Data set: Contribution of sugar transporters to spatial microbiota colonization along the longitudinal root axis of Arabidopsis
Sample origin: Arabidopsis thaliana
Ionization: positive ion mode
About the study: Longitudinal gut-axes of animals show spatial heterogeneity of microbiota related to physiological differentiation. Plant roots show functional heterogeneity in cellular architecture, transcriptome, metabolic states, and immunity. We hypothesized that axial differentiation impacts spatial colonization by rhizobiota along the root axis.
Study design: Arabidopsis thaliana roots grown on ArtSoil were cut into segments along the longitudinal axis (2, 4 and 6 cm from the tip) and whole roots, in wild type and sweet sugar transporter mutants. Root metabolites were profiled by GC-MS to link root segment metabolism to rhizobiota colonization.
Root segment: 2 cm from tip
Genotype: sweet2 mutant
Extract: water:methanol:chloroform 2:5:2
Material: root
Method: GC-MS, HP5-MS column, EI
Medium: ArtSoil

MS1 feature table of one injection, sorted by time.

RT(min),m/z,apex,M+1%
13.87,189.0,2.7e3,-
13.87,372.1,2.0e3,35
13.88,254.0,3.2e3,-
13.88,297.1,1.9e3,28
13.89,429.0,2.1e3,-
13.91,118.0,2.1e3,-
13.92,102.0,3.2e3,-
13.92,130.0,6.3e3,-
13.92,299.0,3.7e3,31
13.92,143.0,3.3e3,-
13.92,271.1,2.4e3,-
13.92,231.1,2.2e3,-
13.93,246.1,1.1e4,25
13.93,217.0,1.0e4,26
13.93,270.1,7.3e3,-
13.93,305.1,6.7e3,-
13.93,230.1,5.3e3,-
13.93,255.1,3.6e3,-
13.93,318.1,3.6e3,28
13.93,357.1,3.3e3,27
13.93,204.0,3.3e3,-
13.93,360.1,3.3e3,31
13.93,227.0,2.6e3,-
13.93,306.1,2.4e3,-
13.93,243.1,2.3e3,-
13.93,315.0,2.2e3,32
13.93,345.1,2.1e3,34
13.93,387.1,2.0e3,29
13.93,203.0,2.0e3,-
13.93,242.0,1.5e3,-
13.94,282.1,3.2e3,32
13.94,140.0,3.8e3,-
13.94,171.0,3.1e3,-
13.94,254.0,2.0e3,-
13.96,343.1,1.7e3,35
13.97,174.1,4.4e3,-
13.97,175.1,2.3e3,-
13.97,191.1,1.0e4,22
13.97,142.0,6.8e3,-
13.97,146.1,3.7e3,-
13.99,256.1,1.9e3,-
14.00,99.0,3.2e3,-
14.00,245.0,2.8e3,-
14.00,293.1,2.0e3,-
14.00,117.1,9.3e3,-
14.00,333.1,9.2e3,36
14.00,292.1,5.8e3,-
14.00,116.0,3.1e3,-
14.00,171.0,2.4e3,-
14.00,244.0,1.9e3,-
14.00,277.1,1.6e3,-
14.01,157.0,4.3e3,-
14.01,223.0,1.9e3,-
14.01,117.9,1.7e3,-
14.01,392.2,1.6e3,-
14.01,113.0,1.6e3,-
14.01,129.0,1.2e4,-
14.01,143.0,5.9e3,-
14.01,229.1,5.9e3,27
14.01,303.1,5.6e3,29
14.01,185.0,5.4e3,21
14.01,72.1,4.9e3,-
14.01,301.1,4.6e3,27
14.01,215.1,4.4e3,-
14.01,163.0,2.7e3,19
14.01,141.0,2.4e3,-
14.01,135.0,2.1e3,-
14.01,111.0,1.9e3,-
14.01,145.0,1.9e3,-
14.01,173.0,1.7e3,-
14.01,139.0,1.7e3,-
14.01,169.0,1.7e3,-
14.01,104.0,1.6e3,-
14.01,133.0,1.4e4,-
14.01,217.1,1.3e4,25
14.01,221.1,1.1e4,-
14.01,231.1,1.0e4,28
14.01,67.0,6.7e3,-
14.01,285.0,6.6e3,25
14.01,119.0,6.1e3,-
14.01,319.1,5.2e3,35
14.01,115.0,5.0e3,-
14.01,189.0,4.0e3,-
14.01,190.1,3.1e3,-
14.01,287.1,2.6e3,32
14.01,201.0,2.0e3,-
14.01,243.1,1.8e3,-
14.01,94.9,1.6e3,-
14.01,392.1,1.6e3,-
14.02,156.1,1.2e4,-
14.02,222.0,3.5e3,-
14.02,134.0,3.3e3,-
14.02,331.0,2.1e3,-
14.07,242.2,4.8e3,-
14.08,116.1,2.8e3,-
14.08,243.1,1.7e3,-
14.08,160.1,6.4e3,19
14.08,256.1,1.6e3,-
14.08,132.0,8.5e3,-
14.08,201.0,2.3e3,-
14.08,346.2,2.3e3,-
14.08,300.1,1.6e3,-
14.09,129.0,8.1e3,-
14.09,145.0,5.2e3,-
14.09,257.1,2.0e3,-
14.09,204.1,4.3e3,-
14.09,146.1,4.0e3,-
14.09,119.0,2.4e3,-
14.09,191.0,3.6e3,-
14.10,218.1,4.5e3,-
14.10,179.0,1.7e3,-
14.11,209.1,5.5e3,-
14.11,210.0,1.8e3,-
14.11,118.0,6.2e3,-
14.11,224.1,5.0e3,25
14.11,194.0,1.8e3,-
14.11,231.0,2.2e3,-
14.12,219.1,3.3e3,-
14.12,305.1,2.7e3,-
14.12,254.1,2.1e3,-
14.12,292.1,7.5e3,33
14.12,333.1,6.8e3,33
14.20,146.1,3.6e3,-
14.20,316.0,1.9e3,28
14.21,160.0,1.9e3,-
14.26,379.1,2.0e3,42
14.28,302.0,1.8e3,-
14.28,182.0,1.7e3,-
14.28,141.0,1.6e3,-
14.28,285.0,1.6e3,-
14.28,101.0,1.0e4,-
14.28,205.1,9.5e3,23
14.28,204.1,7.7e3,-
14.28,130.0,7.2e3,-
14.28,230.1,4.8e3,-
14.28,248.1,3.4e3,24
14.28,272.1,3.4e3,-
14.28,203.1,3.4e3,-
14.28,83.0,2.9e3,-
14.28,86.0,2.4e3,-
14.28,304.0,2.4e3,-
14.28,289.1,2.1e3,-
14.28,171.0,2.1e3,-
14.28,177.0,2.0e3,-
14.28,274.0,1.9e3,-
14.28,300.0,1.7e3,-
14.28,286.0,1.6e3,-
14.28,277.0,1.6e3,-
14.29,143.0,1.4e4,18
14.29,247.1,1.1e4,-
14.29,189.0,1.0e4,-
14.29,172.1,9.5e3,-
14.29,116.0,9.3e3,-
14.29,176.0,8.9e3,-
14.29,191.0,8.0e3,-
14.29,72.1,7.7e3,-
14.29,264.1,6.6e3,26
14.29,214.1,6.4e3,-
14.29,232.1,5.7e3,-
14.29,257.1,5.6e3,-
14.29,200.0,5.6e3,-
14.29,156.1,5.6e3,-
14.29,288.1,5.5e3,-
14.29,163.0,5.2e3,19
14.29,215.1,4.9e3,-
14.29,228.0,4.8e3,-
14.29,244.1,4.8e3,-
14.29,188.0,4.7e3,-
14.29,113.0,3.7e3,-
14.29,132.0,3.5e3,-
14.29,406.1,3.4e3,33
14.29,142.0,3.4e3,-
14.29,422.1,3.3e3,29
14.29,115.0,3.3e3,-
14.29,99.0,3.3e3,-
14.29,102.0,3.3e3,-
14.29,233.1,3.1e3,-
14.29,85.0,3.1e3,-
14.29,234.0,2.9e3,-
14.29,226.0,2.9e3,-
14.29,186.0,2.8e3,-
14.29,229.0,2.7e3,-
14.29,201.0,2.7e3,-
14.29,150.0,2.6e3,-
14.29,307.1,2.5e3,33
14.29,84.0,2.4e3,-
14.29,346.1,2.4e3,-
14.29,114.0,2.2e3,-
14.29,262.1,2.1e3,-
14.29,273.0,1.9e3,-
14.29,170.0,1.8e3,-
14.29,198.0,1.8e3,-
14.29,303.0,1.7e3,-
14.29,278.0,1.6e3,29
14.29,362.1,1.6e3,-
14.29,187.0,1.5e3,-
14.29,218.1,6.5e3,-
14.29,258.0,5.5e3,-
14.29,261.1,4.3e3,-
14.29,216.1,4.1e3,-
